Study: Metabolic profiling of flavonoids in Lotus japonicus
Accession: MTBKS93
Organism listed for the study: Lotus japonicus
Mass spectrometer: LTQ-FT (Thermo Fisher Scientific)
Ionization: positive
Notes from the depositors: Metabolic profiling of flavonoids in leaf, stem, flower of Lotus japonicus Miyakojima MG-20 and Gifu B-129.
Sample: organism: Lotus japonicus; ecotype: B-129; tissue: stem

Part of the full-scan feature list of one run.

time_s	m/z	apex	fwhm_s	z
3176	380.035	2.8e4	22	1
3177	609.272	3.3e4	11	-
3179	817.997	1.0e5	15	-
3180	820.999	4.4e4	9	-
3181	609.266	3.0e4	5	-
3181	810.391	2.8e4	5	-
3181	816.963	2.5e4	12	-
3183	813.004	1.2e5	18	-
3183	310.000	1.2e5	14	-
3183	378.038	9.4e4	21	1
3183	672.144	5.5e4	10	-
3183	811.928	5.2e4	11	-
3187	817.992	9.5e4	6	-
3187	1101.700	9.5e4	13	1
3187	815.995	9.3e4	7	-
3187	609.267	3.2e4	6	1
3188	811.925	4.8e4	6	-
3189	378.037	6.7e4	6	-
3189	676.132	4.3e4	6	-
3189	841.379	2.9e4	7	-
3189	810.893	2.4e4	6	-
3189	1123.682	2.2e4	10	-
3192	484.992	3.1e4	7	-
3196	308.002	8.4e4	7	-
3196	479.995	3.8e4	8	-
3196	675.138	2.3e4	5	-
3197	609.264	2.3e4	4	-
3197	810.895	2.3e4	11	-
3201	309.999	1.1e5	10	-
3201	304.643	2.3e4	17	-
3201	480.977	2.1e4	17	-
3202	810.392	3.2e4	4	-
3202	1102.706	8.5e4	10	1
3202	814.967	3.4e4	5	1
3202	922.921	2.5e4	17	-
3202	1113.090	2.1e4	57	-
3206	1101.697	1.4e5	10	-
3206	1123.679	3.0e4	10	-
3208	812.997	1.3e5	17	-
3208	815.998	9.4e4	17	-
